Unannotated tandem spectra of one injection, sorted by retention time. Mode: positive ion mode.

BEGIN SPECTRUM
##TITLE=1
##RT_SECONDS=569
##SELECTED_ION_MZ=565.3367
x=81.072 h=3
x=97.102 h=3
x=99.046 h=7
x=102.968 h=3
x=115.961 h=4
x=128.006 h=3
x=141.080 h=3
x=142.964 h=3
x=170.055 h=3
x=175.111 h=3
x=183.094 h=3
x=199.068 h=4
x=200.170 h=4
x=201.045 h=3
x=214.081 h=6
x=243.119 h=3
x=255.113 h=3
x=268.012 h=3
x=282.282 h=10
x=310.309 h=9
x=315.181 h=3
x=318.988 h=3
x=328.339 h=3
x=355.204 h=3
x=450.707 h=3
x=483.697 h=3
x=527.256 h=3
x=565.336 h=100
END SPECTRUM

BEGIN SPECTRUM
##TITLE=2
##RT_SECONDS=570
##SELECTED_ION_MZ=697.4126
x=87.044 h=4
x=96.002 h=4
x=97.063 h=5
x=101.055 h=4
x=125.140 h=3
x=156.179 h=3
x=167.023 h=4
x=169.045 h=4
x=170.058 h=3
x=172.937 h=4
x=190.999 h=3
x=193.083 h=3
x=213.109 h=6
x=231.173 h=4
x=233.114 h=4
x=257.036 h=4
x=271.115 h=5
x=272.113 h=4
x=281.265 h=4
x=290.163 h=5
x=304.095 h=4
x=322.246 h=4
x=359.165 h=4
x=377.233 h=4
x=495.329 h=4
x=625.314 h=6
x=681.631 h=4
x=697.415 h=100
END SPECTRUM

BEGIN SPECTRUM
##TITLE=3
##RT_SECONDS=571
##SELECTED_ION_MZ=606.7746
x=87.044 h=13
x=99.046 h=14
x=101.095 h=16
x=108.086 h=31
x=117.092 h=100
x=117.959 h=10
x=118.098 h=11
x=137.105 h=23
x=159.140 h=22
x=166.127 h=13
x=170.059 h=10
x=175.133 h=55
x=183.062 h=9
x=195.067 h=14
x=227.128 h=9
x=228.097 h=9
x=233.196 h=9
x=252.194 h=12
x=253.107 h=9
x=271.120 h=13
x=337.097 h=12
x=417.220 h=15
x=447.215 h=13
x=497.262 h=12
x=560.415 h=11
x=603.403 h=9
x=603.483 h=12
x=604.410 h=44
END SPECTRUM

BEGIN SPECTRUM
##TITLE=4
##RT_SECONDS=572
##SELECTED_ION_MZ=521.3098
x=95.050 h=6
x=96.044 h=7
x=97.065 h=6
x=129.916 h=5
x=139.073 h=6
x=148.991 h=6
x=167.057 h=7
x=169.053 h=9
x=174.024 h=6
x=208.003 h=8
x=209.009 h=5
x=211.138 h=7
x=223.064 h=18
x=227.041 h=7
x=249.012 h=6
x=250.250 h=12
x=266.012 h=9
x=271.013 h=6
x=281.058 h=7
x=299.060 h=14
x=299.872 h=6
x=304.941 h=6
x=320.170 h=5
x=409.192 h=8
x=416.041 h=6
x=447.239 h=6
x=519.236 h=6
x=521.313 h=100
END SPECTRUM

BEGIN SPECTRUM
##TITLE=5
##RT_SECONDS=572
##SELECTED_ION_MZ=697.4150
x=125.084 h=4
x=143.966 h=3
x=157.120 h=3
x=165.166 h=4
x=166.165 h=4
x=183.059 h=6
x=189.108 h=3
x=205.107 h=4
x=216.978 h=3
x=220.996 h=3
x=221.158 h=3
x=228.881 h=4
x=235.121 h=3
x=270.928 h=3
x=280.263 h=5
x=285.037 h=3
x=302.165 h=4
x=302.217 h=3
x=328.157 h=3
x=335.222 h=3
x=357.184 h=3
x=358.144 h=3
x=376.255 h=3
x=385.200 h=5
x=449.231 h=3
x=561.304 h=3
x=694.490 h=3
x=697.414 h=100
END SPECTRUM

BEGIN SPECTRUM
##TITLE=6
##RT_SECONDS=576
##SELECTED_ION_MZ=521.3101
x=85.031 h=6
x=97.101 h=5
x=105.071 h=5
x=119.083 h=5
x=123.086 h=4
x=137.057 h=5
x=139.111 h=5
x=147.062 h=4
x=167.054 h=6
x=203.067 h=5
x=207.025 h=6
x=211.094 h=5
x=223.074 h=5
x=225.043 h=6
x=242.827 h=6
x=252.902 h=6
x=281.051 h=8
x=283.003 h=5
x=283.034 h=6
x=296.922 h=5
x=299.063 h=25
x=301.053 h=6
x=313.038 h=4
x=415.038 h=5
x=478.296 h=6
x=518.260 h=4
x=518.419 h=7
x=521.311 h=100
END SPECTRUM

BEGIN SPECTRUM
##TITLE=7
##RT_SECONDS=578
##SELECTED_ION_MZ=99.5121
x=78.999 h=17
x=84.062 h=6
x=84.995 h=10
x=88.004 h=56
x=89.001 h=16
x=92.951 h=7
x=97.010 h=100
x=98.008 h=23
END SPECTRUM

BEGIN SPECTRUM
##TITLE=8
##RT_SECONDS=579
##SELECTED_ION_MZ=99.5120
x=79.000 h=7
x=88.003 h=46
x=97.009 h=100
END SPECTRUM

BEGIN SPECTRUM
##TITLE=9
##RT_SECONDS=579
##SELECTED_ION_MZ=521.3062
x=97.062 h=6
x=110.073 h=5
x=124.089 h=5
x=134.027 h=6
x=134.094 h=7
x=137.096 h=6
x=140.042 h=7
x=167.055 h=7
x=173.014 h=5
x=175.092 h=5
x=189.076 h=6
x=223.062 h=5
x=225.044 h=17
x=264.931 h=7
x=284.029 h=5
x=286.822 h=6
x=289.114 h=5
x=299.061 h=18
x=308.001 h=5
x=311.046 h=5
x=344.985 h=10
x=367.741 h=5
x=395.971 h=6
x=482.034 h=5
x=503.105 h=6
x=503.351 h=5
x=518.444 h=5
x=521.307 h=100
END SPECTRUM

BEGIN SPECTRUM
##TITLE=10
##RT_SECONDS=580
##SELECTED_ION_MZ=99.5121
x=78.998 h=11
x=79.995 h=20
x=83.083 h=19
x=83.994 h=5
x=84.992 h=15
x=88.004 h=71
x=89.000 h=5
x=97.010 h=100
x=98.008 h=85
END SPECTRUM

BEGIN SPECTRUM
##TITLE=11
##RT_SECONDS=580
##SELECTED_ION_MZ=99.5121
x=78.997 h=15
x=88.004 h=45
x=89.001 h=11
x=97.010 h=100
x=98.004 h=11
END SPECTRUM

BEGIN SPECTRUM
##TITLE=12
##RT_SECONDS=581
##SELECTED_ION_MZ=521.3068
x=91.060 h=4
x=92.948 h=4
x=95.085 h=12
x=112.086 h=4
x=113.061 h=4
x=118.935 h=4
x=123.078 h=4
x=139.042 h=5
x=148.951 h=4
x=157.100 h=4
x=166.097 h=4
x=200.069 h=4
x=205.883 h=4
x=206.058 h=5
x=207.041 h=4
x=223.072 h=4
x=225.045 h=16
x=226.044 h=4
x=229.012 h=4
x=233.905 h=6
x=281.895 h=4
x=287.113 h=4
x=299.060 h=11
x=349.165 h=4
x=380.107 h=4
x=419.201 h=5
x=460.263 h=4
x=521.311 h=100
END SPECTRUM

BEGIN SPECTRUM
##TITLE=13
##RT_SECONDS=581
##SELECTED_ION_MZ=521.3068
x=81.034 h=7
x=81.068 h=6
x=82.070 h=7
x=103.039 h=6
x=123.043 h=9
x=149.045 h=10
x=149.059 h=12
x=149.128 h=6
x=163.112 h=7
x=168.900 h=6
x=169.051 h=6
x=170.055 h=6
x=210.086 h=7
x=223.066 h=10
x=225.047 h=11
x=236.992 h=5
x=240.871 h=6
x=248.992 h=6
x=268.295 h=6
x=294.819 h=7
x=296.920 h=10
x=299.064 h=6
x=300.047 h=8
x=345.018 h=6
x=415.032 h=6
x=423.045 h=7
x=476.705 h=6
x=521.310 h=100
END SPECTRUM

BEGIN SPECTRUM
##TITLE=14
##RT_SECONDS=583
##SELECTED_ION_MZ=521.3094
x=82.073 h=2
x=87.047 h=2
x=95.085 h=2
x=124.086 h=3
x=149.051 h=5
x=156.044 h=2
x=167.040 h=2
x=169.084 h=2
x=201.125 h=3
x=210.891 h=3
x=211.014 h=3
x=223.066 h=11
x=225.041 h=5
x=227.023 h=3
x=239.089 h=2
x=276.860 h=3
x=281.292 h=2
x=291.204 h=2
x=299.061 h=12
x=404.088 h=3
x=418.223 h=2
x=445.709 h=2
x=476.407 h=3
x=504.326 h=2
x=507.499 h=3
x=518.484 h=3
x=519.343 h=2
x=521.311 h=100
END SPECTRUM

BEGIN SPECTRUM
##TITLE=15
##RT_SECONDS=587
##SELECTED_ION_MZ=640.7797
x=81.032 h=31
x=97.074 h=11
x=99.080 h=38
x=155.080 h=13
x=157.102 h=24
x=175.137 h=21
x=186.122 h=26
x=196.108 h=11
x=215.146 h=21
x=216.149 h=13
x=248.164 h=14
x=312.758 h=13
x=317.884 h=14
x=318.912 h=11
x=379.243 h=13
x=380.250 h=40
x=389.250 h=11
x=409.265 h=33
x=429.287 h=17
x=438.805 h=18
x=447.299 h=21
x=448.292 h=11
x=467.315 h=13
x=505.340 h=15
x=524.801 h=13
x=621.422 h=15
x=637.535 h=100
x=638.543 h=27
END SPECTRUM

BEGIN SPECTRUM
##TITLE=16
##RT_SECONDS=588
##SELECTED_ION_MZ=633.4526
x=79.065 h=10
x=81.030 h=58
x=87.043 h=34
x=99.081 h=56
x=108.060 h=9
x=108.085 h=51
x=115.075 h=31
x=117.092 h=100
x=137.105 h=9
x=153.162 h=9
x=157.120 h=23
x=166.129 h=47
x=175.129 h=20
x=177.116 h=10
x=179.039 h=14
x=195.151 h=21
x=211.144 h=11
x=212.863 h=13
x=251.186 h=11
x=291.217 h=14
x=313.199 h=15
x=319.230 h=11
x=337.105 h=10
x=447.295 h=19
x=505.335 h=27
x=564.371 h=11
x=599.457 h=11
x=621.409 h=19
END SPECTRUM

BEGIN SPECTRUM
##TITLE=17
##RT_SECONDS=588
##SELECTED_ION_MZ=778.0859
x=111.978 h=3
x=125.060 h=3
x=161.953 h=2
x=164.958 h=3
x=183.954 h=2
x=225.928 h=5
x=235.969 h=2
x=242.935 h=3
x=243.122 h=2
x=248.911 h=4
x=271.116 h=3
x=297.932 h=5
x=299.930 h=3
x=317.914 h=3
x=337.943 h=3
x=370.352 h=3
x=409.950 h=3
x=427.347 h=2
x=429.945 h=4
x=449.971 h=6
x=541.965 h=3
x=581.974 h=3
x=693.990 h=100
x=694.407 h=2
x=694.998 h=21
x=696.003 h=6
x=736.039 h=34
x=775.185 h=2
END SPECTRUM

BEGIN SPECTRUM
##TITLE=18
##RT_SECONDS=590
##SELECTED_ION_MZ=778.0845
x=145.956 h=3
x=154.998 h=5
x=182.965 h=7
x=196.040 h=3
x=216.947 h=4
x=225.928 h=8
x=226.917 h=4
x=228.914 h=4
x=229.038 h=5
x=235.979 h=6
x=243.944 h=14
x=245.932 h=4
x=246.926 h=5
x=269.100 h=3
x=297.932 h=10
x=389.940 h=8
x=409.940 h=4
x=449.952 h=6
x=469.969 h=4
x=541.963 h=4
x=561.969 h=13
x=579.990 h=4
x=693.991 h=100
x=694.984 h=10
x=695.990 h=3
x=736.040 h=31
x=737.050 h=5
x=775.574 h=3
END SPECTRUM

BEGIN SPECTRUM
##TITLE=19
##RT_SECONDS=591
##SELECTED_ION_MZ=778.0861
x=175.992 h=6
x=191.174 h=4
x=205.924 h=6
x=207.932 h=8
x=225.050 h=5
x=225.936 h=9
x=239.955 h=4
x=243.942 h=6
x=245.939 h=13
x=246.927 h=5
x=270.940 h=5
x=289.158 h=4
x=297.932 h=9
x=317.943 h=10
x=318.920 h=4
x=429.953 h=8
x=449.952 h=14
x=483.370 h=6
x=541.931 h=5
x=561.964 h=6
x=561.994 h=8
x=579.991 h=6
x=693.994 h=100
x=694.991 h=14
x=725.485 h=4
x=736.039 h=32
x=737.035 h=5
x=778.095 h=4
END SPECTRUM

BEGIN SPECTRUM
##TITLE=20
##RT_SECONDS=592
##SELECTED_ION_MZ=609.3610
x=82.003 h=4
x=97.059 h=4
x=123.031 h=3
x=125.020 h=4
x=147.041 h=4
x=169.028 h=4
x=169.081 h=4
x=183.032 h=3
x=183.099 h=6
x=197.082 h=3
x=204.850 h=3
x=207.031 h=6
x=213.973 h=3
x=215.003 h=4
x=225.041 h=3
x=236.143 h=4
x=251.098 h=3
x=295.152 h=9
x=301.179 h=4
x=324.287 h=3
x=337.112 h=4
x=359.159 h=3
x=414.108 h=3
x=507.224 h=3
x=563.377 h=5
x=596.404 h=3
x=606.504 h=3
x=609.362 h=100
END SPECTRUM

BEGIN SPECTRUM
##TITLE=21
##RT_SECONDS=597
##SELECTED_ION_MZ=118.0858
x=76.933 h=25
x=94.941 h=5
x=114.957 h=4
x=118.087 h=100
END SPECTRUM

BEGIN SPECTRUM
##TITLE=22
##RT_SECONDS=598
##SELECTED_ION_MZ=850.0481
x=175.988 h=4
x=228.907 h=5
x=229.924 h=4
x=230.928 h=3
x=236.960 h=4
x=245.935 h=4
x=246.919 h=8
x=247.930 h=4
x=248.920 h=3
x=299.927 h=10
x=315.940 h=3
x=343.894 h=3
x=387.348 h=3
x=411.940 h=3
x=451.967 h=4
x=471.970 h=6
x=543.972 h=6
x=563.938 h=5
x=563.965 h=5
x=655.969 h=6
x=675.982 h=23
x=693.980 h=3
x=695.990 h=4
x=807.817 h=3
x=808.002 h=100
x=809.004 h=20
x=810.000 h=9
x=850.058 h=6
END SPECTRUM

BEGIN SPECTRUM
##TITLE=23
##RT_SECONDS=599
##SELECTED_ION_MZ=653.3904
x=81.032 h=6
x=97.061 h=3
x=99.081 h=3
x=108.086 h=3
x=115.075 h=3
x=137.055 h=4
x=137.103 h=3
x=140.912 h=3
x=155.993 h=3
x=164.972 h=3
x=175.127 h=3
x=189.118 h=3
x=197.067 h=4
x=210.092 h=4
x=215.142 h=5
x=217.185 h=3
x=220.823 h=4
x=243.088 h=3
x=295.015 h=3
x=325.152 h=3
x=337.104 h=23
x=337.273 h=3
x=338.106 h=9
x=403.193 h=4
x=447.292 h=3
x=621.457 h=4
x=649.136 h=3
x=653.387 h=100
END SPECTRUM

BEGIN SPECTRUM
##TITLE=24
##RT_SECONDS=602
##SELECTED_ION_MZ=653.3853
x=81.031 h=5
x=96.089 h=5
x=98.956 h=3
x=117.090 h=5
x=133.109 h=4
x=134.984 h=4
x=139.040 h=4
x=148.927 h=4
x=175.018 h=5
x=182.895 h=3
x=194.127 h=3
x=210.098 h=3
x=213.120 h=3
x=271.156 h=4
x=282.279 h=4
x=290.895 h=3
x=316.147 h=4
x=337.104 h=5
x=338.110 h=3
x=346.791 h=4
x=419.171 h=5
x=431.743 h=3
x=440.785 h=4
x=447.290 h=7
x=527.317 h=5
x=563.354 h=3
x=651.456 h=3
x=653.386 h=100
END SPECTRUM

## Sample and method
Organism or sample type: Homo sapiens
Acquired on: maXis
Clinical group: vaginal birth
Material: stool
Treatment: antibiotic use within <1 month
Extract: 90% EtOH
Dataset: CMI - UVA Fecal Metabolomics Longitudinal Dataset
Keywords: CMI, GNPS, Fecal, Metabolomics
